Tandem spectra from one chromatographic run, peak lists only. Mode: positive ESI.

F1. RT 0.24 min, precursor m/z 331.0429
above 50% of base peak at m/z 287.054 269.045 243.065 225.055 96.922 56.965.
15-50% at m/z 305.065 199.076 98.919 82.945 80.948.
4-15% at m/z 261.075 245.046 217.085 216.015 215.963 191.040 185.812 175.979 164.023 142.017 141.032 128.002 108.050 89.042.

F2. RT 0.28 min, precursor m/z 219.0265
above 50% of base peak at m/z 82.945.
15-50% at m/z 177.061 159.050 90.977.
4-15% at m/z 62.982.
below 4% at m/z 116.986 98.975 80.948.

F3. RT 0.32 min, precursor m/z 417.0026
above 50% of base peak at m/z 381.026.
15-50% at m/z 199.990.
4-15% at m/z 382.028 359.044 337.036 323.019 269.048 255.033 62.982.
below 4% at m/z 353.032 80.948.

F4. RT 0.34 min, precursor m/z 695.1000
above 50% of base peak at m/z 359.044 337.062.
15-50% at m/z 403.007 287.059 269.048 204.024.
4-15% at m/z 315.080 279.056 203.077 199.991 138.053 132.003.
below 4% at m/z 683.673 338.064 255.032 224.890 89.121 55.080.

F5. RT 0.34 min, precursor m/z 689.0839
above 50% of base peak at m/z 315.079.
15-50% at m/z 353.035.
4-15% at m/z 396.993 316.082.
below 4% at m/z 257.073 182.042.

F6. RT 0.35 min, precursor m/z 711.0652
above 50% of base peak at m/z 337.061.
15-50% at m/z 375.017 353.036 279.056 204.024.
4-15% at m/z 584.386 545.952 315.081 268.191 230.074 203.077 178.009 175.046 132.003 61.058.

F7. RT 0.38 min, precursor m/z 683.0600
above 50% of base peak at m/z 390.983 315.079.
15-50% at m/z 408.985.
4-15% at m/z 683.059 621.643 426.991 400.992 316.082 72.081.

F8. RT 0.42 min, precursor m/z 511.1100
above 50% of base peak at m/z 331.044.
15-50% at m/z 305.065 287.056 243.065.
4-15% at m/z 269.043 225.055.
below 4% at m/z 382.121 261.076 111.123 108.866 98.960 79.984.

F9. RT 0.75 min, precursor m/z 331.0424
above 50% of base peak at m/z 331.046 287.054 243.065 225.055.
15-50% at m/z 305.064 269.044 261.076 199.075 56.965.
4-15% at m/z 251.035 244.069 231.066 217.086 201.055 200.023 197.060 181.064 172.028 164.023 160.028 146.012 144.033 142.017 128.002 125.107 72.960.
below 4% at m/z 288.057 245.044 219.066 213.054 190.039 183.043 171.044 162.044 162.008 156.033.

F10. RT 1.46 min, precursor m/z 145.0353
above 50% of base peak at m/z 122.019.
15-50% at m/z 84.960.
4-15% at m/z 118.065 102.970 97.008.

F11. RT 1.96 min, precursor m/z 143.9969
above 50% of base peak at m/z 84.960.
15-50% at m/z 122.019 120.024 102.970 97.008.
4-15% at m/z 120.981 102.013.
below 4% at m/z 78.997.

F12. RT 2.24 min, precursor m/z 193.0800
above 50% of base peak at m/z 135.044.
15-50% at m/z 58.066.
4-15% at m/z 59.050.

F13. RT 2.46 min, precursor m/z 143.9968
above 50% of base peak at m/z 122.019 120.024 84.960.
15-50% at m/z 102.970 97.008.
4-15% at m/z 120.981 102.013.

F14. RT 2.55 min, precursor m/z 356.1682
above 50% of base peak at m/z 356.170.
4-15% at m/z 284.537 202.305 121.334.
below 4% at m/z 86.809 74.322 64.074 60.763.

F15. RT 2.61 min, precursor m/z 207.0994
above 50% of base peak at m/z 207.099 84.960.
15-50% at m/z 143.996 102.970.
4-15% at m/z 149.060 125.986 120.981 91.911.
below 4% at m/z 88.968 57.897.

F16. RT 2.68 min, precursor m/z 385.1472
above 50% of base peak at m/z 385.147.
4-15% at m/z 220.133 154.842.

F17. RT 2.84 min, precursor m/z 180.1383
above 50% of base peak at m/z 180.138 56.965.
15-50% at m/z 134.012 116.972 116.002 97.991.
4-15% at m/z 166.077.
below 4% at m/z 161.096 148.962 139.988 123.068 94.859 91.911 59.949.

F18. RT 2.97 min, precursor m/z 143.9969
above 50% of base peak at m/z 122.019 120.024 84.960.
15-50% at m/z 102.970 97.008.
4-15% at m/z 120.981 60.958.
below 4% at m/z 102.013 98.097 78.997.

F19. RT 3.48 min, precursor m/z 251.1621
above 50% of base peak at m/z 251.161.
4-15% at m/z 247.085 229.075.
below 4% at m/z 232.086 180.182 172.857 102.924 89.060 52.990.

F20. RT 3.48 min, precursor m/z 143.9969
above 50% of base peak at m/z 122.019 120.024 84.960.
15-50% at m/z 102.970 97.008.
4-15% at m/z 120.981 88.023 79.018 78.997 60.958.
below 4% at m/z 121.966 104.008 102.013 56.965.

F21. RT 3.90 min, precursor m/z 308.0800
above 50% of base peak at m/z 285.064 267.054.
15-50% at m/z 290.211.
4-15% at m/z 249.044 183.171 56.965.
below 4% at m/z 290.070 241.210 222.135 54.065 51.924.

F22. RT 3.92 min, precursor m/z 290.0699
above 50% of base peak at m/z 285.064 267.054.
4-15% at m/z 286.067 252.030 249.043 201.055 85.029 56.965.
below 4% at m/z 268.057.

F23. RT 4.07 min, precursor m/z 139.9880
above 50% of base peak at m/z 116.972.
15-50% at m/z 74.097 57.935 56.965.
4-15% at m/z 98.961.
below 4% at m/z 114.089.

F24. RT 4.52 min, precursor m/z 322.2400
above 50% of base peak at m/z 322.237.
15-50% at m/z 290.211.
4-15% at m/z 304.226.
below 4% at m/z 305.229 291.215 272.200 262.215 147.088 135.873 74.096.

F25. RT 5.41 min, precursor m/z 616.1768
above 50% of base peak at m/z 616.176 557.163.
15-50% at m/z 498.148.
4-15% at m/z 558.167.
below 4% at m/z 499.154 415.276 362.906 227.924 200.817 91.913 86.899 76.008.

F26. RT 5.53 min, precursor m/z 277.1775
above 50% of base peak at m/z 277.177.
15-50% at m/z 260.236.
4-15% at m/z 225.913 133.065 116.045 104.885 88.898.

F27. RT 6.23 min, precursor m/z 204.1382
above 50% of base peak at m/z 204.138 113.964.
15-50% at m/z 131.974.
4-15% at m/z 154.990 72.937.
below 4% at m/z 189.116 177.780 139.982 90.948.

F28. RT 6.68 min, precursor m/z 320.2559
above 50% of base peak at m/z 320.257.
4-15% at m/z 175.835 131.117 100.992 80.948 79.926.

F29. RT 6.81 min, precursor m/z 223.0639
above 50% of base peak at m/z 149.096 81.070 73.089 59.083.
15-50% at m/z 56.996.

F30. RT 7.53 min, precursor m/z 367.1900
above 50% of base peak at m/z 321.156 303.146 189.006 174.990 173.010.
15-50% at m/z 339.166 177.005 158.995 116.972.
4-15% at m/z 302.148 285.137 264.988 213.042 203.022 199.026 191.021 187.026 181.052 170.996 167.037 157.016 145.015 143.000 140.000 138.001 131.000 116.985 79.932.

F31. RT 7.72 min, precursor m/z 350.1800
above 50% of base peak at m/z 327.161 309.150 307.135.
4-15% at m/z 328.165 310.152 305.119 81.070 72.937.
below 4% at m/z 302.899 255.067 215.186 139.182.

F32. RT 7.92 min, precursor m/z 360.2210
above 50% of base peak at m/z 337.205 319.194.
4-15% at m/z 320.197.
below 4% at m/z 341.210 338.211 337.164 277.317 194.224 152.054 95.086.

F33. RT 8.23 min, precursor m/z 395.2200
above 50% of base peak at m/z 349.188 331.178 189.006 174.990 173.011.
15-50% at m/z 367.199 330.180 313.166 209.083 203.021 191.022 187.027 185.010 181.052 177.006 170.995 158.995 145.015 143.000 131.000 116.985 116.972.
4-15% at m/z 354.195 213.042 199.026 195.068 185.047 171.031 169.052 167.036 162.990 159.031 157.015 156.979 139.999.
below 4% at m/z 332.181.

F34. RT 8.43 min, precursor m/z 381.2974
above 50% of base peak at m/z 381.296.
15-50% at m/z 191.001 189.006.
4-15% at m/z 341.181 340.182 339.185 205.017 203.021 201.022 199.026 190.008 187.006 185.011 176.986 174.990.
below 4% at m/z 268.920 217.038 132.995 131.000 114.952 51.942.

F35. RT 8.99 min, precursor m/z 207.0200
above 50% of base peak at m/z 115.964.
15-50% at m/z 133.975.
4-15% at m/z 184.001 165.991 165.113 116.972.
below 4% at m/z 166.098 156.991 148.087 124.087 113.964 83.061.

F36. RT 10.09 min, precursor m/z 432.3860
above 50% of base peak at m/z 166.094 165.091 164.083.
4-15% at m/z 432.385 382.152 288.757 279.742 206.126 205.122 167.096.

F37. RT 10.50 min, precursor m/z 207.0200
above 50% of base peak at m/z 115.964.
15-50% at m/z 133.974.
4-15% at m/z 184.001 116.972.
below 4% at m/z 165.991 156.990.

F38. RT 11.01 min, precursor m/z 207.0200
above 50% of base peak at m/z 115.964.
15-50% at m/z 133.975.
4-15% at m/z 184.002 156.991.
below 4% at m/z 165.991 116.972.

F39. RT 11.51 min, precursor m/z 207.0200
above 50% of base peak at m/z 115.964.
15-50% at m/z 133.974.
4-15% at m/z 184.001 165.991.
below 4% at m/z 165.836 116.972.

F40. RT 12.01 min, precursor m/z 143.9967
above 50% of base peak at m/z 121.966 84.960.
15-50% at m/z 122.019 120.965 102.970 88.023 79.018 62.929.
4-15% at m/z 120.980 120.024 103.955 97.008 70.013 60.958 56.965.
below 4% at m/z 134.012 119.968 118.967 116.972 98.096 71.952 61.928.

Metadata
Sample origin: Homo sapiens
Mass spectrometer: Q Exactive
Extract: methanol-water (4:1)
Method: C18 positive mode Q Exactive
Clinical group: sleep deprivation
Material: blood plasma
Time: Visit1
Sampling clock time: 17:20
Dataset: ONR Primary - Human-Plasma
